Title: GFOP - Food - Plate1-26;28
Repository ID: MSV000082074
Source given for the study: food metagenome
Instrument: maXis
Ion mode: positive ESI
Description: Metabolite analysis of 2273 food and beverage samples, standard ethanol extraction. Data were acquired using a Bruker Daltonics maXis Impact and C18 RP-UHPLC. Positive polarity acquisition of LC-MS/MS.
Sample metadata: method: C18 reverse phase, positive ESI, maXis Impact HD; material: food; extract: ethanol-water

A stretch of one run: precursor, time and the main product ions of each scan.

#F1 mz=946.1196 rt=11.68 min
944.614:100 946.118:21 283.262:4 297.279:3 878.575:1
879.075:1

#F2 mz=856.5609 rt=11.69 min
856.563:100 283.261:5 297.278:4 853.558:3 854.561:3
854.053:3 284.265:2 269.249:1 311.291:1 855.058:1

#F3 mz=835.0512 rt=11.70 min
835.049:100 283.262:6 831.542:3 297.278:3 832.551:3
832.044:3 833.546:2 833.040:1 805.528:1 298.279:1

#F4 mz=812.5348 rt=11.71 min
812.536:100 283.263:9 809.535:6 297.280:4 810.032:4
810.528:4 311.291:1 809.175:1 739.497:1 811.029:1

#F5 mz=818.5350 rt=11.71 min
818.536:100 283.260:15 814.543:7 815.057:6 311.292:4
739.488:4 784.518:3 815.548:3 284.265:3 740.490:2

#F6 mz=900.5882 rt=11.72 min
900.589:100 283.262:4 297.279:4 269.246:1 298.283:1
311.295:1 835.054:1 133.084:1 898.089:1 284.266:1

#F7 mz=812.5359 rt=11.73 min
812.536:100 283.262:5 809.531:4 810.032:3 297.277:3
810.545:2 284.268:1 269.244:1 809.204:1 298.287:1

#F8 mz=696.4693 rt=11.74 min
696.471:100 311.295:7 283.264:7 694.446:5 693.455:4

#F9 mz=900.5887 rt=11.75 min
900.588:100 283.262:5 297.278:3 835.050:1 284.266:1
834.546:1 311.295:1 269.251:1 856.563:1 298.280:1

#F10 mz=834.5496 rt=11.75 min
834.549:100 283.263:4 297.278:4 831.546:1 832.045:1
832.552:1 269.246:1 311.295:1 298.282:1 284.266:1

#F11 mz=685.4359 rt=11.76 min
685.435:100

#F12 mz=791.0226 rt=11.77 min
791.023:100 283.262:6 789.515:5 125.082:5 788.017:4
788.520:4 124.087:4 128.106:3 787.521:3 130.159:2

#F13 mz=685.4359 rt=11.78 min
685.436:100

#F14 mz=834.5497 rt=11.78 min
834.548:100 283.264:3 297.278:3 832.043:1 173.077:1
311.293:1 831.547:1 833.038:1 832.546:1 269.244:1

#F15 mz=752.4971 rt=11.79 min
752.496:100 283.262:9 284.266:1 87.055:1 607.389:1
750.013:1 750.513:1 663.460:1

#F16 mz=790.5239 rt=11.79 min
790.522:100 125.080:10 124.087:8 283.262:6 788.021:5
788.517:4 297.276:4 787.524:4 128.105:3 551.327:3

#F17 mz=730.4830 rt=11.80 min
730.483:100 686.439:44 687.441:14 283.262:7 685.436:6
688.446:3 284.265:2

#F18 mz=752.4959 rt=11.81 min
752.496:100 283.262:9 284.268:2 311.297:2 750.517:1
255.230:1 663.459:1 749.523:1 750.801:1 750.009:1

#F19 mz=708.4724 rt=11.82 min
708.470:100 283.263:8 607.389:4 495.263:4 663.455:4
551.327:3 664.457:2 608.395:2 496.267:2 284.266:1

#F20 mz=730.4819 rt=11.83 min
730.483:100 283.263:8 686.438:5 687.438:2 284.267:1
685.429:1

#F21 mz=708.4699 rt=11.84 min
708.470:100 283.262:7 284.267:1

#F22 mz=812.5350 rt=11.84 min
812.536:100 283.262:4 297.280:3 810.535:1 810.031:1
311.295:1 298.281:1 269.250:1 809.530:1

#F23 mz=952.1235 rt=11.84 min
952.123:100 283.262:6 311.294:5 950.110:2 950.614:2
949.601:2 312.298:1 885.592:1 284.270:1 864.087:1

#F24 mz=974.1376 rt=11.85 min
974.136:100 311.295:5 283.262:5 971.627:2 972.618:2
972.131:2 284.264:1 312.293:1 133.088:1 907.591:1

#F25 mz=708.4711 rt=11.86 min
708.471:100 283.263:7 284.267:2 311.292:1

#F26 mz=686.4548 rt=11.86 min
686.455:100 283.264:7 284.266:2 683.465:1 389.254:1

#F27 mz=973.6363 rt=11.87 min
973.635:100 311.294:6 283.261:5 971.627:2 284.269:2
972.126:2 312.295:2 886.081:1 971.159:1 907.599:1

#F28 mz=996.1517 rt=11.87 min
996.150:100 283.262:5 311.295:5 993.638:1 994.140:1
284.265:1 908.100:1 312.300:1 930.108:1 993.168:1

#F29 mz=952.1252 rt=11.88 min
952.124:100 311.293:5 283.262:4 950.114:1 949.626:1
950.611:1 284.263:1 312.298:1 886.092:1 885.580:1

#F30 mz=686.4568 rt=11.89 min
686.457:100 283.262:5 284.267:1

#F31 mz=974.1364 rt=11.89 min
974.136:100 283.262:5 311.294:4 971.625:2 972.133:1
972.625:1 312.298:1 133.084:1 284.264:1 908.097:1

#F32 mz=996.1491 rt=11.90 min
996.149:100 283.262:6 311.294:4 994.151:1 312.296:1
993.669:1 993.635:1 284.264:1 930.105:1 994.637:1

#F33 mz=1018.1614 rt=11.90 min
1018.162:100 283.262:5 311.294:5 1015.653:1 312.295:1
952.128:1 951.621:1 930.112:1 284.264:1 930.610:1

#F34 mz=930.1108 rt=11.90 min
930.111:100 283.262:5 311.295:4 928.600:1 927.598:1
284.266:1 928.111:1 312.296:1 133.084:1

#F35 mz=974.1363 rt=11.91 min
974.136:100 283.262:5 311.294:4 312.296:1 284.265:1
972.629:1 971.653:1 972.127:1 908.091:1 971.156:1

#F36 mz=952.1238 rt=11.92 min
952.123:100 283.262:5 311.295:4 284.267:1 949.619:1
950.610:1 312.299:1 950.123:1

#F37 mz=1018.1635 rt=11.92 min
1018.163:100 311.293:5 283.262:5 1015.673:1 952.123:1
284.267:1 312.296:1 1016.155:1 951.622:1 930.612:1

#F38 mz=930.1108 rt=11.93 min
930.110:100 283.262:4 311.294:4 284.266:1 312.294:1
928.101:1 927.591:1 928.596:1

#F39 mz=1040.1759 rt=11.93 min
1040.175:100 311.294:5 283.262:5 973.632:2 974.135:2
1037.692:1 952.117:1 952.623:1 133.085:1 312.296:1

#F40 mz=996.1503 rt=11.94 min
996.150:100 283.263:5 311.294:5 312.298:1 284.268:1
993.652:1 994.165:1 133.085:1 993.172:1 994.635:1

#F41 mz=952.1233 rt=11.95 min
952.123:100 283.262:4 311.294:4 284.265:1 312.297:1
949.622:1 950.123:1

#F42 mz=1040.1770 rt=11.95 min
1040.175:100 283.263:5 311.293:4 974.136:1 973.632:1
312.297:1 952.625:1 1038.183:1 284.263:1 952.119:1

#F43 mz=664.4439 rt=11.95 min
664.443:100 661.541:6 283.263:4 662.541:4 379.284:2
311.293:2 495.272:1 661.454:1

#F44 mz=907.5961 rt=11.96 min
907.596:100 283.262:5 311.294:5 312.297:1 284.265:1
906.090:1 905.594:1 133.084:1

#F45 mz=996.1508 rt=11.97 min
996.149:100 311.293:5 283.263:5 312.296:1 284.265:1
993.664:1 994.170:1 993.171:1

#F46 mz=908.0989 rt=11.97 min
908.098:100 283.262:5 311.294:5 312.298:1 284.266:1
906.588:1 133.086:1 906.083:1

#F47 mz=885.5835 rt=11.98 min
885.583:100 311.293:5 283.264:5 312.299:1 284.266:1
884.070:1 883.648:1 883.577:1

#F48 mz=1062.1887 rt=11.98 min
1062.189:100 311.294:5 283.263:4 312.299:2 1060.683:1
1060.173:1 996.150:1 974.646:1 284.264:1 974.121:1

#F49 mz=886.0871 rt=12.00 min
886.085:100 283.262:6 311.295:6 284.267:1 312.297:1

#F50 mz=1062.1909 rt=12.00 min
1062.190:100 311.295:5 283.263:4 974.132:1 312.297:1
996.148:1 284.263:1 995.660:1 133.086:1 1059.713:1

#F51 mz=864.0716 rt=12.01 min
864.072:100 283.263:7 311.292:6 284.267:2 312.297:1
133.087:1 862.570:1

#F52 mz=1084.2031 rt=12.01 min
1084.202:100 283.263:5 311.294:4 1082.179:1 996.656:1
1017.658:1 1081.681:1 996.148:1 312.294:1 997.155:1

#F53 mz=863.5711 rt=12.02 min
863.571:100 283.263:6 311.294:6 284.268:1 133.083:1
312.296:1 89.059:1

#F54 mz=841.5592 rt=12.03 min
841.557:100 311.294:6 283.263:5 284.263:2 839.546:1
312.297:1 839.615:1 133.085:1

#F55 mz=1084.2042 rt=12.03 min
1084.203:100 283.265:5 311.295:4 1082.687:1 1081.699:1
284.264:1 312.301:1 1018.164:1 996.158:1 1082.208:1

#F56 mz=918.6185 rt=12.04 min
311.295:100 283.262:93 312.297:29 284.266:21 916.088:16
915.584:13 916.589:9 133.085:8 886.086:7 885.586:6

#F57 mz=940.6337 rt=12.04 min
311.294:100 283.263:97 312.298:22 284.267:21 938.097:21
937.595:17 907.597:14 908.101:13 938.603:11 133.084:9

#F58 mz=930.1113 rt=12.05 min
930.111:100 283.263:5 311.294:4 312.297:1 284.267:1

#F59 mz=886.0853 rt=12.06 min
886.085:100 311.293:5 283.262:4 312.297:1 284.265:1

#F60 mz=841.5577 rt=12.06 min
841.557:100 311.293:6 283.263:5 312.299:1 284.268:1
133.086:1

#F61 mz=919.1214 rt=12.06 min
283.263:100 311.294:98 312.297:24 284.265:19 916.087:13
885.586:11 886.087:10 915.583:9 916.581:7 886.589:5

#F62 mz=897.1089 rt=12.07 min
311.294:100 283.263:92 312.298:24 284.266:19 894.078:9
864.073:8 894.572:8 863.566:7 893.564:6 133.086:6

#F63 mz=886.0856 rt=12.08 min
886.085:100 311.294:4 283.262:4 312.295:1 284.267:1

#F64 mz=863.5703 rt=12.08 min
863.570:100 283.263:4 311.294:4 312.298:1 284.266:1

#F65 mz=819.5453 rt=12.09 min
819.543:100 311.294:5 283.262:4 312.292:2 284.262:1

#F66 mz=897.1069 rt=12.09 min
283.263:100 311.294:92 312.297:20 284.266:18 894.073:11
133.086:10 864.068:8 893.571:7 894.575:7 863.570:6

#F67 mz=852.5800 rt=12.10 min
311.294:100 283.263:99 312.297:27 284.267:24 850.046:8
850.552:7 133.085:6 849.540:5 675.471:5 437.234:4

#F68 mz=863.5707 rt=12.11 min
863.571:100 283.263:4 311.294:4 312.297:1 284.267:1

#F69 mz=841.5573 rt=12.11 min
841.558:100 283.263:4 311.294:4 312.298:1 284.265:1
133.086:1

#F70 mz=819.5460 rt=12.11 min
819.544:100 283.264:5 311.294:5 284.264:1 312.296:1
133.084:1

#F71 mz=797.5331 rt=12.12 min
797.532:100 311.294:5 283.263:5 284.269:1 312.304:1
795.502:1 133.087:1

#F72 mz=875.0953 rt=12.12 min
311.294:100 283.262:93 312.298:20 284.265:20 842.055:10
872.064:9 133.085:7 841.556:6 872.563:6 871.559:6

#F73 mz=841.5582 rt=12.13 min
841.557:100 311.294:4 283.263:4 312.298:1 284.263:1

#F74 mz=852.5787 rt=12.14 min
283.263:100 311.294:94 312.299:26 284.267:22 819.544:9
849.551:9 850.051:8 820.048:8 820.547:5 481.263:5

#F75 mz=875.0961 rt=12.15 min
311.294:100 283.263:100 842.057:23 312.297:22 284.266:17
841.557:14 872.057:12 872.564:9 842.561:9 871.578:9

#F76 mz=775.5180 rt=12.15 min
775.518:100 311.294:5 283.263:3 312.297:2 284.268:1
773.503:1

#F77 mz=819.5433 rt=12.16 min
819.544:100 311.295:4 283.262:3 312.296:1 284.264:1

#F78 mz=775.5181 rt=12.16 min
775.518:100 283.262:5 311.293:3 312.301:1 284.265:1
641.508:1

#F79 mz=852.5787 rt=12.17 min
283.263:100 311.295:98 312.295:25 820.043:24 819.545:24
284.267:19 849.552:17 850.051:15 820.546:13 850.544:11

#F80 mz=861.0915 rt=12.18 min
283.263:100 311.294:93 312.299:25 284.266:15 857.577:10
133.086:10 437.236:9 525.286:8 858.080:8 481.262:7

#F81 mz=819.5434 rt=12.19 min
819.544:100 311.294:3 283.262:3 312.296:1

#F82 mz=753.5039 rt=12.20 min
753.504:100 311.293:3 283.261:2

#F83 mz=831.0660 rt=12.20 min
311.294:100 283.262:97 798.030:27 797.531:26 284.266:25
312.297:22 798.534:20 828.042:12 827.544:10 349.186:8

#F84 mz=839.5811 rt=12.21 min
283.263:100 311.294:99 312.299:18 284.266:17 836.070:7
267.268:7 133.085:7 499.357:7 776.020:6 839.574:6

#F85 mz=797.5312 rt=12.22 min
797.532:100 283.263:3 311.294:2 312.298:1 284.265:1

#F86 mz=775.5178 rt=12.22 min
775.518:100 283.261:2 311.296:2 284.265:1 312.296:1

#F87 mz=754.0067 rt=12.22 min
754.007:100 311.295:3 283.265:2 752.497:2 312.300:1
751.999:1 751.508:1

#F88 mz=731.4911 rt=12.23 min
731.492:100 283.262:4 311.294:3

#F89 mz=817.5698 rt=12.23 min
283.263:100 311.295:87 312.298:20 437.233:14 284.266:14
481.264:13 814.057:8 814.569:7 393.211:5 349.185:5

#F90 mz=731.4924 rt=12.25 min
731.493:100 311.292:2 728.998:2 283.265:2 729.486:1

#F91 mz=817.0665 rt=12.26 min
311.294:100 283.262:94 813.562:26 312.295:23 284.265:20
481.264:15 437.230:11 775.515:9 813.075:9 814.054:7

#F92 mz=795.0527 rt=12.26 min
311.294:100 283.262:64 791.542:16 312.298:16 284.267:13
792.049:12 481.264:8 133.086:7 437.238:5 791.052:5

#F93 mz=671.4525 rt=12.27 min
671.452:100 671.951:67

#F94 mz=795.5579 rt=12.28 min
311.294:100 283.263:97 284.266:25 312.298:17 791.534:10
792.545:10 437.232:9 313.301:8 793.468:6 89.060:6

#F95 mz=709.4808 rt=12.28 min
706.483:100 709.480:93 706.819:48 707.154:46 706.145:44
707.486:14 607.398:4

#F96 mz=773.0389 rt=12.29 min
311.294:100 283.263:75 769.529:34 284.269:27 312.296:26
770.019:18 770.526:17 394.212:12 133.084:11 393.207:9

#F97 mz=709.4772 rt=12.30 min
709.480:100 706.483:74 706.150:46 706.817:44 707.155:38
707.487:12 283.264:5 311.296:4

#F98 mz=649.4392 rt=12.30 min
649.439:100 297.276:3

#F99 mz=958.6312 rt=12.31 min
958.630:100 954.697:21 955.696:11 311.296:7 297.280:5
956.691:3 298.281:2 886.080:2 283.262:2 797.531:2

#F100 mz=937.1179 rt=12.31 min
937.120:100 297.276:5 311.292:2 907.598:2 935.591:2
908.112:2 819.542:2 864.068:2 863.573:1 601.518:1
